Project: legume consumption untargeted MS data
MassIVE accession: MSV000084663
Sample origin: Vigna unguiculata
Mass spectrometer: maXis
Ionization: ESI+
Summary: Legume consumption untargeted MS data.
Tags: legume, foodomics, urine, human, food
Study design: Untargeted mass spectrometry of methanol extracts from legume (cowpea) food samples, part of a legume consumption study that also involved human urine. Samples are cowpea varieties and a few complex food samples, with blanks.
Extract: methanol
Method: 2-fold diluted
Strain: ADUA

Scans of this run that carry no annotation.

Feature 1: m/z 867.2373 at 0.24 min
[163.060,2]
[264.079,3]
[345.103,5]
[353.096,2]
[365.105,1]
[407.104,2]
[426.131,2]
[434.117,1]
[527.157,6]
[528.163,2]
[705.185,20]
[706.188,5]
[707.187,3]
[867.237,100]

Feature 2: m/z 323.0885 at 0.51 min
[118.067,2]
[120.081,14]
[121.084,2]
[128.050,6]
[146.060,100]
[147.063,12]
[148.041,2]
[166.086,5]
[171.016,2]

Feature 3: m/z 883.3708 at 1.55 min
[120.081,3]
[166.087,26]
[167.091,3]
[278.104,2]
[295.129,100]
[296.132,15]

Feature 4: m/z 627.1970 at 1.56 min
[120.080,7]
[166.087,23]
[204.033,7]
[240.054,11]
[295.127,20]
[305.081,8]
[333.076,31]
[334.079,8]
[351.088,100]
[352.088,21]
[369.097,21]
[498.162,8]
[624.030,18]
[627.196,7]

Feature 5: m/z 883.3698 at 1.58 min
[120.082,4]
[166.087,25]
[278.103,3]
[295.130,100]
[296.132,14]
[297.135,2]

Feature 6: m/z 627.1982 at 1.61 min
[166.087,31]
[204.033,8]
[222.042,16]
[240.055,18]
[295.128,18]
[305.080,5]
[333.077,38]
[334.082,6]
[351.086,100]
[352.087,17]
[369.097,24]
[498.156,11]
[624.033,24]
[627.196,11]

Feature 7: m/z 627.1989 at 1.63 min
[120.082,11]
[166.086,20]
[222.044,10]
[240.056,13]
[278.105,7]
[295.129,17]
[333.075,32]
[351.086,100]
[352.091,24]
[369.099,14]
[462.121,6]
[498.151,6]
[624.036,21]
[627.199,16]

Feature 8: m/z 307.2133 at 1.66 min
[116.050,83]
[121.015,20]
[137.008,19]
[144.045,82]
[153.003,17]
[160.077,31]
[171.014,42]
[172.040,100]
[173.045,22]
[187.087,37]
[190.049,33]
[215.081,41]
[245.054,17]
[305.078,27]

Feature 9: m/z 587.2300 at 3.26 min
[181.014,3]
[267.122,4]
[269.044,3]
[289.107,3]
[289.138,3]
[329.155,3]
[341.153,3]
[361.072,5]
[411.200,100]
[412.204,31]
[413.214,68]
[414.222,7]
[427.153,7]
[587.227,7]

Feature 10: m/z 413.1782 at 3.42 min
[133.101,4]
[145.064,4]
[147.081,5]
[175.027,4]
[184.073,20]
[186.092,3]
[197.084,3]
[203.054,3]
[211.069,3]
[227.059,4]
[323.110,3]
[334.065,3]
[411.161,4]
[413.179,100]

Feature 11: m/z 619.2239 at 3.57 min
[135.081,18]
[187.112,9]
[215.107,12]
[233.118,13]
[245.118,12]
[263.128,11]
[393.969,20]
[413.978,15]
[455.987,19]
[475.995,21]
[477.991,32]
[540.006,100]
[541.010,10]
[558.016,30]

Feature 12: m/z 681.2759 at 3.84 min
[140.071,11]
[204.068,13]
[206.079,11]
[209.080,7]
[259.107,10]
[301.119,63]
[302.120,13]
[313.120,11]
[319.129,100]
[320.133,26]
[335.127,9]
[337.142,20]
[345.149,10]
[357.152,10]

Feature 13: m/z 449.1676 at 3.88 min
[95.085,7]
[99.011,5]
[107.084,6]
[112.991,5]
[117.070,5]
[135.081,100]
[136.082,10]
[163.075,53]
[169.086,10]
[175.083,5]
[181.087,24]
[237.108,6]
[243.056,9]
[247.089,6]

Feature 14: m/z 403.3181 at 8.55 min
[97.066,18]
[109.066,11]
[121.101,11]
[123.044,10]
[123.081,12]
[137.057,13]
[137.099,14]
[139.076,8]
[147.117,9]
[169.087,9]
[183.065,11]
[197.079,19]
[255.119,20]
[403.319,100]

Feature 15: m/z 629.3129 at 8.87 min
[123.042,100]
[137.058,49]
[181.085,57]
[183.062,33]
[195.098,48]
[197.078,64]
[209.079,41]
[237.109,38]
[255.120,40]
[295.153,37]
[311.146,31]
[325.163,29]
[327.145,36]
[329.157,98]

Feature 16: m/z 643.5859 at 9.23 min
[121.014,43]
[123.042,47]
[137.009,45]
[137.060,38]
[153.003,45]
[171.015,100]
[197.080,34]
[209.080,42]
[237.109,33]
[329.158,57]
[341.158,32]
[391.308,74]
[392.312,35]
[643.586,33]

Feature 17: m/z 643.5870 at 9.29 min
[121.013,38]
[123.042,36]
[137.008,57]
[137.057,30]
[153.004,51]
[155.019,29]
[171.014,100]
[197.079,33]
[209.078,27]
[323.146,25]
[329.159,41]
[341.159,26]
[391.303,60]
[643.584,27]

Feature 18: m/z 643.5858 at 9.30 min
[121.014,50]
[123.042,62]
[137.008,71]
[137.058,35]
[153.003,61]
[155.019,45]
[171.014,100]
[197.079,41]
[209.079,51]
[237.110,40]
[329.157,82]
[341.157,43]
[391.306,74]
[643.588,41]

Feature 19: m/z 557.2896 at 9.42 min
[123.042,100]
[123.081,51]
[137.058,71]
[179.105,40]
[181.083,70]
[195.100,49]
[197.079,76]
[211.093,39]
[237.110,62]
[255.121,42]
[295.114,51]
[295.152,81]
[313.161,53]
[557.291,40]

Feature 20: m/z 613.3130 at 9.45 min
[123.043,100]
[137.057,45]
[181.085,65]
[183.064,39]
[195.100,50]
[209.078,46]
[237.111,47]
[255.121,43]
[295.150,40]
[309.166,36]
[311.146,50]
[323.149,37]
[329.159,71]
[341.158,46]

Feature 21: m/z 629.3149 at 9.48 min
[123.042,100]
[137.058,71]
[179.068,35]
[181.083,79]
[195.099,45]
[197.079,76]
[209.078,71]
[237.112,42]
[255.120,46]
[295.154,33]
[313.164,46]
[323.148,38]
[329.156,96]
[341.158,35]

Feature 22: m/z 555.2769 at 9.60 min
[121.101,32]
[123.042,100]
[123.080,57]
[137.057,42]
[181.083,61]
[195.099,70]
[197.079,56]
[235.131,40]
[237.110,69]
[251.124,32]
[255.119,36]
[295.150,40]
[311.145,55]
[555.281,32]

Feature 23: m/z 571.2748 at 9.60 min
[123.042,100]
[123.081,42]
[137.057,51]
[181.084,72]
[193.084,39]
[195.099,36]
[197.079,44]
[209.078,32]
[237.111,40]
[251.124,30]
[255.121,41]
[295.155,30]
[313.163,30]
[329.158,60]

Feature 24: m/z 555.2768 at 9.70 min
[123.042,100]
[123.080,64]
[123.116,50]
[181.082,76]
[193.084,42]
[195.099,77]
[197.078,42]
[209.079,55]
[223.095,76]
[237.112,58]
[251.127,57]
[293.135,45]
[295.152,58]
[313.161,49]

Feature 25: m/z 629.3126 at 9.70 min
[123.042,77]
[137.058,47]
[171.014,36]
[181.083,75]
[197.079,51]
[237.110,58]
[255.120,55]
[295.151,48]
[311.147,43]
[323.150,46]
[325.163,36]
[329.157,100]
[341.157,40]
[369.186,36]

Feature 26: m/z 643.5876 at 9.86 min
[121.014,47]
[123.042,49]
[137.008,75]
[137.059,36]
[153.003,49]
[155.019,31]
[171.014,94]
[209.079,30]
[255.119,28]
[329.157,50]
[341.157,43]
[391.304,100]
[641.506,27]
[643.586,59]

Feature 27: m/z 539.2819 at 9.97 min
[123.042,99]
[123.080,45]
[123.119,39]
[137.057,38]
[181.082,76]
[193.085,43]
[195.098,52]
[209.079,44]
[237.110,51]
[251.126,47]
[264.269,71]
[282.281,100]
[295.117,42]
[295.151,66]

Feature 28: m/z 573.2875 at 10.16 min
[123.041,98]
[123.081,76]
[137.057,58]
[139.075,33]
[181.083,97]
[195.100,43]
[197.079,89]
[237.110,47]
[255.120,65]
[295.153,40]
[311.146,48]
[323.148,33]
[329.158,100]
[571.471,80]

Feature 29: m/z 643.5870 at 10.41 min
[121.014,53]
[123.042,43]
[123.080,39]
[137.008,62]
[137.058,34]
[153.003,63]
[171.015,100]
[197.080,40]
[237.112,36]
[255.120,38]
[329.157,87]
[341.158,36]
[391.306,84]
[643.584,52]

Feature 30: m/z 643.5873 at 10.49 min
[121.014,38]
[123.042,35]
[123.081,31]
[137.009,56]
[153.003,57]
[155.019,28]
[171.014,100]
[181.084,31]
[197.079,34]
[255.120,36]
[329.158,63]
[341.157,27]
[391.306,75]
[643.586,52]

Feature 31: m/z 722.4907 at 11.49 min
[439.204,14]
[440.206,5]
[495.267,90]
[496.269,30]
[497.274,6]
[551.329,100]
[552.333,34]
[553.333,7]
[607.391,84]
[608.393,33]
[609.396,9]
[663.454,59]
[664.458,29]
[685.438,13]

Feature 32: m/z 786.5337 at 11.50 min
[124.087,100]
[125.090,6]
[329.159,4]
[385.183,4]
[439.203,4]
[495.265,33]
[496.272,9]
[551.328,43]
[552.331,13]
[553.334,4]
[607.391,46]
[608.396,19]
[663.452,40]
[664.457,16]

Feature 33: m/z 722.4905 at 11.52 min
[439.203,22]
[495.266,100]
[496.270,31]
[497.270,6]
[551.328,100]
[552.332,35]
[553.336,7]
[607.390,88]
[608.394,38]
[609.398,9]
[663.453,56]
[664.457,27]
[665.460,7]
[685.436,12]

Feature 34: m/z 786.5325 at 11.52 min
[122.097,6]
[124.087,100]
[125.090,9]
[439.203,6]
[495.267,29]
[496.268,13]
[551.329,39]
[552.333,16]
[553.334,4]
[607.391,43]
[608.393,20]
[663.453,36]
[664.456,16]
[665.458,4]

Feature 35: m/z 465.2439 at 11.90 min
[123.042,37]
[123.081,43]
[124.088,100]
[177.089,19]
[193.084,19]
[223.094,22]
[235.131,28]
[237.112,34]
[277.142,20]
[279.116,20]
[293.136,19]
[405.230,18]
[463.307,38]
[465.240,39]

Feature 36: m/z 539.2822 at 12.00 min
[123.042,10]
[124.088,6]
[137.057,6]
[181.083,9]
[193.085,7]
[195.099,6]
[209.078,7]
[223.094,7]
[237.111,12]
[281.294,19]
[282.280,100]
[283.283,15]
[295.153,10]
[299.307,20]

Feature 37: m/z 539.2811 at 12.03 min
[123.043,14]
[123.081,8]
[124.087,9]
[181.084,11]
[193.084,10]
[195.098,8]
[235.131,8]
[237.110,12]
[281.296,13]
[282.280,100]
[283.282,15]
[295.150,11]
[299.306,13]
[537.258,8]

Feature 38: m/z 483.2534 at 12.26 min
[123.043,100]
[124.086,36]
[137.058,32]
[179.067,55]
[181.083,79]
[193.083,35]
[195.100,45]
[197.079,52]
[209.079,41]
[223.094,42]
[237.108,95]
[295.150,36]
[351.179,34]
[483.259,36]

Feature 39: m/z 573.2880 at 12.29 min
[123.042,60]
[137.057,33]
[181.085,51]
[183.064,31]
[197.080,33]
[223.096,24]
[235.129,27]
[237.111,25]
[255.121,43]
[295.149,30]
[311.147,32]
[313.162,28]
[329.157,100]
[571.471,30]

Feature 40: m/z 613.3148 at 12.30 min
[123.042,74]
[137.058,29]
[181.083,54]
[193.085,39]
[195.100,34]
[197.079,43]
[237.110,53]
[251.124,31]
[255.121,69]
[295.152,58]
[311.147,65]
[313.161,41]
[329.157,100]
[341.159,29]

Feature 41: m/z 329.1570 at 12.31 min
[95.046,14]
[121.062,17]
[123.042,66]
[125.023,18]
[137.058,18]
[138.066,14]
[165.050,14]
[181.084,50]
[183.063,81]
[197.077,51]
[197.115,11]
[225.075,16]
[255.120,100]
[329.156,54]

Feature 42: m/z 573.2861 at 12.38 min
[123.042,54]
[137.058,35]
[181.083,30]
[183.063,32]
[195.098,33]
[197.080,39]
[209.082,28]
[223.094,28]
[237.110,45]
[255.121,40]
[311.147,39]
[313.162,34]
[329.158,100]
[571.468,34]

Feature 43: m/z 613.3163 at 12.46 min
[123.042,69]
[137.058,42]
[179.067,26]
[181.084,36]
[195.099,39]
[197.079,29]
[209.079,33]
[237.111,43]
[255.121,54]
[295.152,37]
[311.148,86]
[313.163,51]
[329.158,100]
[341.160,29]

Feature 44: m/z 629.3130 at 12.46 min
[123.042,29]
[137.057,19]
[181.085,17]
[183.063,21]
[197.078,22]
[209.080,22]
[255.120,33]
[295.152,23]
[311.148,27]
[313.163,32]
[323.145,22]
[325.162,28]
[329.157,100]
[627.497,19]

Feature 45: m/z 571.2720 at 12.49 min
[123.042,80]
[181.084,87]
[183.061,29]
[195.098,30]
[197.079,50]
[209.079,31]
[237.107,47]
[253.106,31]
[255.120,50]
[267.121,32]
[295.153,31]
[311.147,45]
[325.163,35]
[329.157,100]

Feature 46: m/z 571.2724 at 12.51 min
[123.042,76]
[137.056,43]
[181.083,61]
[195.100,33]
[197.079,47]
[209.078,39]
[237.111,35]
[251.125,38]
[253.104,32]
[255.122,34]
[267.121,39]
[295.151,45]
[311.146,44]
[329.157,100]

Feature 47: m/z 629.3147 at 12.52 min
[123.042,48]
[137.057,30]
[181.085,30]
[183.062,27]
[197.077,29]
[209.078,25]
[237.110,23]
[255.119,30]
[295.154,20]
[311.146,29]
[313.162,31]
[323.147,35]
[329.158,100]
[341.158,21]

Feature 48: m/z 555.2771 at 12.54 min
[121.062,30]
[123.042,100]
[137.057,37]
[179.067,34]
[181.084,69]
[195.101,31]
[197.079,31]
[209.077,29]
[235.129,31]
[237.112,42]
[251.126,28]
[255.121,49]
[295.150,45]
[311.148,47]

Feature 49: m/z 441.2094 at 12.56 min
[123.042,100]
[137.057,29]
[177.088,42]
[179.067,36]
[181.085,49]
[193.085,36]
[195.100,33]
[197.078,50]
[209.080,48]
[237.111,78]
[251.127,38]
[255.122,62]
[267.119,34]
[439.231,34]

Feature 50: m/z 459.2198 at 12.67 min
[121.063,26]
[123.042,100]
[137.056,33]
[179.069,24]
[181.084,43]
[183.063,31]
[195.099,33]
[197.079,40]
[209.077,30]
[211.095,22]
[237.107,22]
[255.124,32]
[269.135,31]
[457.335,24]

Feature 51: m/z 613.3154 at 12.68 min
[123.042,65]
[181.083,71]
[195.099,34]
[197.080,45]
[209.079,31]
[237.111,59]
[251.128,35]
[255.120,49]
[295.151,45]
[311.148,90]
[313.161,44]
[329.158,100]
[341.154,48]
[613.319,33]

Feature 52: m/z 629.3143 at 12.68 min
[123.042,30]
[137.058,26]
[181.084,32]
[183.063,28]
[195.101,23]
[197.079,30]
[237.108,22]
[255.122,38]
[311.146,25]
[313.161,35]
[323.147,38]
[325.159,21]
[329.158,100]
[341.157,23]

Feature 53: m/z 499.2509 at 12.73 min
[123.042,100]
[137.058,36]
[179.068,33]
[181.085,78]
[183.064,32]
[193.084,40]
[195.100,44]
[197.079,43]
[209.079,52]
[223.094,55]
[237.111,75]
[251.125,49]
[255.121,64]
[499.252,31]

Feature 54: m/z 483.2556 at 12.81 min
[123.042,100]
[137.059,40]
[177.089,32]
[179.070,33]
[181.084,49]
[183.062,28]
[193.083,26]
[195.100,46]
[197.078,28]
[209.079,35]
[223.094,32]
[237.110,57]
[251.127,27]
[295.151,41]

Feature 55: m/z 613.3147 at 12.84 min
[123.042,45]
[137.057,38]
[181.083,48]
[195.099,32]
[197.079,32]
[209.079,41]
[237.109,46]
[255.120,28]
[295.151,53]
[309.170,26]
[311.147,68]
[313.162,40]
[329.157,100]
[341.156,35]

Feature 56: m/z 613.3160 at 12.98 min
[123.042,42]
[137.057,41]
[181.084,37]
[193.083,32]
[195.100,35]
[209.078,32]
[237.110,30]
[253.105,30]
[255.121,36]
[295.151,53]
[311.147,51]
[313.162,36]
[329.157,100]
[341.158,30]

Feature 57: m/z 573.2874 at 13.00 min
[123.042,55]
[137.057,41]
[181.084,40]
[195.098,41]
[197.079,53]
[209.078,30]
[223.092,24]
[235.130,24]
[237.109,32]
[255.121,61]
[267.120,24]
[313.164,30]
[325.163,24]
[329.157,100]

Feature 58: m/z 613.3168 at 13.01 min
[123.042,79]
[137.058,47]
[181.084,43]
[195.100,57]
[197.078,47]
[209.079,53]
[223.096,40]
[237.110,44]
[255.121,51]
[295.152,47]
[311.144,70]
[313.163,37]
[325.163,39]
[329.158,100]

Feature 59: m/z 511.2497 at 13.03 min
[123.042,100]
[137.057,52]
[181.084,76]
[193.082,43]
[195.098,45]
[197.080,39]
[209.078,56]
[221.114,49]
[223.095,38]
[237.111,55]
[251.127,44]
[265.106,33]
[267.121,56]
[509.266,54]

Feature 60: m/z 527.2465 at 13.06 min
[123.042,100]
[137.058,34]
[181.083,65]
[193.083,42]
[195.100,41]
[197.078,42]
[209.077,72]
[223.095,60]
[237.109,54]
[255.120,34]
[267.119,45]
[279.121,28]
[283.114,28]
[295.150,31]
